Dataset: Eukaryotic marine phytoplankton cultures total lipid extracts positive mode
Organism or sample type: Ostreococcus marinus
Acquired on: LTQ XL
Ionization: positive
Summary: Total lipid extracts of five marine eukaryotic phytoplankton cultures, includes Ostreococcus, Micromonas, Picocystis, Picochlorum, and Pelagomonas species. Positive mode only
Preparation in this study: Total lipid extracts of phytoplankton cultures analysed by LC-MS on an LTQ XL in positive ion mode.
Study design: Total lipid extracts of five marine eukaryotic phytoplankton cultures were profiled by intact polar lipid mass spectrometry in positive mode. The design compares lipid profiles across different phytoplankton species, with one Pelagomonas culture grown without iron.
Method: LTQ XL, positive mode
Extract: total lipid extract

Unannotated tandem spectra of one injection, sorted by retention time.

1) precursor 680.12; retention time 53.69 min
485.1580	6
542.6840	4
544.8088	5
610.7103	4
612.7082	4
622.9922	7
632.7697	4
661.3238	10
662.6590	15
663.3954	100

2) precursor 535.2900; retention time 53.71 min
195.0103	7
212.9554	4
241.1946	3
242.2465	4
243.2063	7
281.0153	4
317.3200	3
333.2559	12
334.3078	21
335.2379	80
336.2426	14
398.7001	3
453.2258	10
454.2371	33
455.2328	100
456.2206	16
473.2535	10
516.2266	15
517.1969	36

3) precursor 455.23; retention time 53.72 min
131.1041	5
138.9914	48
146.9761	9
155.0176	6
161.1288	5
170.9590	8
173.1695	10
177.0287	38
185.1129	5
194.9347	100
196.0166	22
197.2130	5
199.0331	7
213.0107	12
214.0565	7
241.2867	5
242.2440	13
243.1801	27
261.1511	7
299.2480	4
301.3258	21
317.2339	9

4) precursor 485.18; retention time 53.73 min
285.1727	70
405.1877	100
467.1330	23

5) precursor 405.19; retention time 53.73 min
137.0220	4
138.9656	100
176.9278	92
194.9860	30
267.1932	9

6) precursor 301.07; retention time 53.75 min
170.9987	100
171.9254	6
188.9958	84
190.0573	14

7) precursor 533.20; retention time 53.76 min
195.0899	10
201.0447	4
213.0850	5
241.1581	16
333.1955	71
334.2419	8
453.2184	100
454.2255	10
470.2190	8
471.3129	6
515.1715	40
516.2029	5

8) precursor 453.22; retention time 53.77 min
138.9281	27
144.9908	3
159.0912	5
161.1856	4
170.9969	4
177.0543	6
185.0907	4
194.9780	100
199.1406	3
213.0090	10
241.1397	25

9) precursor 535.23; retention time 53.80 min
194.9322	7
200.9821	3
212.9520	5
241.2116	5
242.2177	6
243.2169	4
281.0839	6
317.3856	3
333.2344	13
334.2629	31
335.2256	82
336.2267	12
398.7939	4
453.1901	13
454.2469	46
455.2342	100
456.2758	13
473.2307	8
516.1956	25
517.1522	36
518.2809	7

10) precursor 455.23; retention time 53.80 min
133.1311	5
139.0249	77
144.9300	8
147.1313	6
149.1521	5
154.9754	8
159.1178	8
173.0363	13
175.1917	8
177.0249	44
185.1240	5
189.1809	7
192.8231	6
195.0546	100
196.0578	26
213.0662	15
214.0311	8
242.2455	18
243.2448	33
283.3026	5
301.3615	27
317.1611	7

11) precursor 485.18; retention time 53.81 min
285.1895	68
405.1891	100
467.1547	23

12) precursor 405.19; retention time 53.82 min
137.0307	3
138.9533	99
176.9274	100
195.0562	24
267.2550	12

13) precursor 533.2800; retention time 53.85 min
161.1409	3
194.9657	10
201.0015	4
213.0389	5
241.1446	15
259.2349	4
333.2103	77
334.2054	12
453.2240	100
454.2894	14
470.1857	7
471.3082	4
515.1478	42
516.2177	8

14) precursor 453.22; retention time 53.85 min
138.9270	32
145.1060	4
159.0173	4
173.1950	4
176.9706	4
195.0030	100
213.0400	12
241.1487	27

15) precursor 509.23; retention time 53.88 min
309.1839	73
310.2241	6
428.1923	4
429.2444	100
430.2455	8
445.2674	5
446.2819	14
491.1724	25

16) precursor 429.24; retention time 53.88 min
135.0833	6
138.9737	84
145.1077	4
149.0077	5
154.9399	7
171.2080	4
175.0872	4
176.9436	96
178.0131	3
179.0646	4
187.1009	5
190.9801	5
195.0255	100
213.1124	8
217.1884	19
235.1712	11
249.1085	5
257.2712	12
275.1481	19
291.3321	9

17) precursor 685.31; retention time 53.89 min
207.0450	3
266.9949	6
324.9182	4
340.9390	44
341.9901	10
343.0756	5
355.0407	16
356.1426	6
429.0265	100
429.9951	31
431.0617	16
548.6901	5
615.6659	3
616.5834	5
626.6555	4
638.8585	4
666.9446	6
667.7745	5

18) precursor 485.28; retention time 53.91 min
285.1912	74
286.2053	3
405.1930	100
406.2900	4
467.1840	23

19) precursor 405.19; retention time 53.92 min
138.9460	100
176.9241	90
195.0131	26
267.2693	7

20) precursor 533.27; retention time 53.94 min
195.0010	10
201.0928	4
213.0730	5
241.1779	17
259.1570	3
333.2514	74
334.2917	8
453.2362	100
454.3061	12
470.2657	7
471.2669	4
515.1649	41
516.3002	5

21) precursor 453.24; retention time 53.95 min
139.0082	28
159.1637	4
161.1653	5
171.0708	4
177.0253	6
185.0864	3
195.0500	100
213.0366	12
241.1813	30

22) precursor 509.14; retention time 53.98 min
309.1965	70
429.1280	100
430.1231	4
445.1844	4
446.2271	14
491.1934	24

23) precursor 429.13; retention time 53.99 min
133.0520	8
135.0142	11
137.0560	6
139.0312	100
147.0804	5
155.0168	9
161.0786	9
163.0595	4
172.9688	6
175.2128	5
176.9496	95
191.1063	4
195.0298	69
196.0742	4
201.2055	5
213.0640	9
217.1918	19
235.0702	17
249.1219	6
257.2061	18
275.3151	20
291.2600	12

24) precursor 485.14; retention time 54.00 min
285.1832	70
405.1972	100
467.2531	24

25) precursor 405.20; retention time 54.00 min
136.9341	5
138.9949	100
176.9691	98
194.9601	21
211.1676	4
267.1750	9

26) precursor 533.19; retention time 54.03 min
161.1290	3
195.0393	8
213.0239	4
241.1548	18
259.1095	4
333.2295	73
334.1923	5
453.1754	100
454.3211	6
470.2339	6
515.1471	43

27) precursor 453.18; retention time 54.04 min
139.0126	30
145.0797	3
161.0186	4
171.0531	6
173.1294	4
185.1546	4
195.0529	100
199.2161	4
213.0826	10
241.1051	36

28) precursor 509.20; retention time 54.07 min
309.2155	70
310.2276	5
428.3224	7
429.2211	100
430.2731	6
445.1565	5
446.2274	12
490.3290	3
491.1908	26

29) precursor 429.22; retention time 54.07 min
121.1311	4
133.0461	7
135.1333	6
136.9658	5
139.0035	100
147.0444	5
148.9053	5
155.0527	10
159.1525	4
163.0874	8
173.0996	5
176.9315	77
194.9724	93
213.0042	8
215.1532	8
217.2337	19
235.1807	8
236.9968	4
248.9536	5
257.2386	9
275.2622	17
291.2959	13

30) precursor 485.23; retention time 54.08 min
285.2173	68
405.1967	100
467.1840	23

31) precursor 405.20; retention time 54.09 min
139.0039	100
176.9386	99
195.0444	32
267.2114	9

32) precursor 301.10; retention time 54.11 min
153.1570	3
170.9583	93
172.0174	7
189.0009	100
190.0297	10

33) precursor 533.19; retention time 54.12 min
185.0425	4
195.0560	10
213.1200	6
241.2234	19
259.2368	3
333.2092	78
334.3088	6
453.1992	100
454.1916	8
470.2276	6
515.1304	45
516.2850	3

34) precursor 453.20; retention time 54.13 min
138.9201	29
161.1151	3
171.0900	6
176.9528	4
185.0641	4
194.9346	100
199.0441	3
212.9832	9
241.1729	29

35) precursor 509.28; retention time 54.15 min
308.2718	4
309.2240	79
310.2268	8
428.4070	10
429.2205	100
430.1936	12
445.1608	4
446.2267	12
491.1558	24
492.2841	4

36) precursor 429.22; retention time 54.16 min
120.9993	3
133.0296	10
136.9190	6
139.0004	100
145.1197	5
147.0920	4
149.1044	6
154.9067	7
160.8912	5
175.2035	4
176.9682	95
178.1191	7
189.1098	3
194.9247	74
213.0421	9
217.0707	16
235.2420	10
248.9116	4
257.1710	13
273.2919	4
275.2454	23
291.2828	7

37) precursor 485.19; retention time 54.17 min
285.1899	69
405.1912	100
467.1296	24

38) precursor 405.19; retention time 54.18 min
138.9515	100
176.9500	99
195.0594	28
267.1346	6

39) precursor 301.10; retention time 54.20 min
153.1840	6
170.9990	98
171.8409	13
188.9802	100
189.9605	5

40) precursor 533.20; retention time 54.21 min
161.1129	3
173.0746	3
185.0921	3
194.9846	9
201.0603	4
213.0257	5
241.1456	16
259.1369	4
333.1791	75
334.2092	9
453.1848	100
454.2891	13
470.2785	5
515.1729	41
516.2881	7

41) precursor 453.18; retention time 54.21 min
138.9673	28
159.1326	4
161.0547	4
170.9889	3
173.1200	4
185.1899	5
194.9403	100
212.9361	15
241.1844	34

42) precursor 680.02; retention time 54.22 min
413.3444	4
485.1605	7
542.5656	5
544.7218	4
610.6679	10
611.7905	4
612.7684	7
617.3759	4
623.0281	6
632.9400	5
656.8702	4
660.7087	8
661.4196	13
662.5471	12
663.4563	100
678.4318	5

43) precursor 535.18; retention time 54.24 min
195.0083	9
201.0036	4
212.9986	6
241.2338	8
242.1743	14
243.1927	5
281.0573	4
333.2169	31
334.2001	67
335.2034	50
336.2156	4
398.7773	8
408.8276	4
453.1993	31
454.2169	100
455.2031	80
456.1818	7
466.7665	5
473.2591	7
516.1697	55
517.1917	34
518.8740	4

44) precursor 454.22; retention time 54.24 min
138.9668	44
140.0053	5
155.0018	5
159.1716	7
173.1005	4
176.9795	12
187.2350	3
194.9333	100
196.1671	22
199.1107	5
213.0755	9
241.2065	14
242.1873	14
243.2908	8
301.3723	4

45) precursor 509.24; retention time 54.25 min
308.2858	5
309.2139	81
310.2575	8
428.4524	11
429.2104	100
430.2005	12
445.2081	5
446.2280	11
490.4134	5
491.1631	20

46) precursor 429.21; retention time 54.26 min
132.9864	4
135.0041	4
138.9441	100
145.0844	4
147.0818	4
149.0882	10
154.9925	10
159.1818	4
163.0957	5
173.1152	4
175.1708	9
177.0116	97
178.0038	8
195.0144	71
196.1441	5
213.1168	14
217.1859	20
249.0018	5
257.1276	12
275.2553	21
291.1909	10

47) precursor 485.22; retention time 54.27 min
285.1991	68
405.2199	100
467.1563	23

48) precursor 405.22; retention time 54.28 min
138.9692	100
177.0570	95
194.9988	26
267.2224	11

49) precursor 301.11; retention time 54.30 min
170.9979	93
171.9722	13
188.9268	100
189.9285	8

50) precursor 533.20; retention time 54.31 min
195.0462	10
201.0297	3
213.1116	6
241.1594	18
259.2263	4
315.2092	3
333.2241	71
334.3005	9
453.2267	100
454.2629	14
470.1826	5
515.1542	38
516.2610	5

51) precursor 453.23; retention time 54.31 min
138.9536	27
145.1040	3
159.0477	5
161.1080	3
171.0802	5
177.0268	4
185.1974	4
194.9825	100
199.2270	3
213.0628	10
241.2090	28

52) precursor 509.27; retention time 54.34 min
307.2121	3
308.1917	4
309.1941	77
310.2080	8
427.1697	3
428.2751	10
429.2032	100
430.2119	13
445.1743	4
446.2051	10
490.2354	6
491.1689	26
492.1605	4

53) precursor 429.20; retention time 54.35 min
121.0228	5
133.0413	4
135.1708	8
137.1243	4
138.9087	100
145.0970	5
147.1021	6
149.0726	5
155.0723	13
161.1429	4
163.2058	5
175.1517	10
177.0234	91
177.9623	7
195.0614	90
195.9690	9
212.9037	12
217.2644	22
235.0846	10
257.3237	6
275.3444	13
291.2754	6

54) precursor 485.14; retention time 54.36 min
285.1974	72
405.1962	100
467.1695	24

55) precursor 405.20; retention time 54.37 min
138.8987	100
176.9442	98
195.0586	26
267.1061	14

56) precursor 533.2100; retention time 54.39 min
195.0411	9
201.0299	3
213.0711	5
241.1435	17
259.1738	4
333.2458	75
334.3035	4
453.2037	100
454.2668	7
470.2183	5
515.1653	43
516.1793	4

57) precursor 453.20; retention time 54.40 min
138.9837	26
159.0681	4
171.0775	5
177.0374	5
185.1234	5
194.9990	100
199.0522	3
213.0319	12
241.1194	31

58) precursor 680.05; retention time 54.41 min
413.2631	5
485.0374	6
542.7025	4
544.7310	5
552.5982	3
610.6980	9
612.6520	6
620.6495	3
622.4357	5
623.3914	4
649.4792	3
655.7872	3
656.6797	3
660.6952	4
661.4920	12
662.6570	14
663.2914	100

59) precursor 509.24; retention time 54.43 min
307.2204	3
308.1967	7
309.2205	79
310.2838	8
427.2288	4
428.4063	16
429.2029	100
430.1914	10
446.3216	10
490.2814	5
491.1872	25
492.2519	4

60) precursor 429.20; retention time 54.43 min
131.1694	5
133.0288	10
135.0702	8
136.9792	9
138.9306	99
145.0663	4
147.0885	8
149.1100	9
155.0587	6
161.0826	4
163.1926	4
172.9991	4
175.1499	7
177.0062	100
195.0572	93
212.9466	6
215.2051	4
217.1737	15
235.2843	7
249.0094	3
275.2811	19
291.1499	10

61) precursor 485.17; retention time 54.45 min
285.1751	71
405.1554	100
416.7520	3
467.2548	21

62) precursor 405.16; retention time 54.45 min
138.9371	100
176.9493	96
195.0260	30
211.2400	4
267.1564	12

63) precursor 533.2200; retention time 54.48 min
171.0273	3
195.0400	9
200.9627	3
213.0909	5
241.2049	16
259.2292	3
333.2051	78
334.2234	7
453.2213	100
454.1891	13
470.2661	4
515.1679	44
516.1844	4
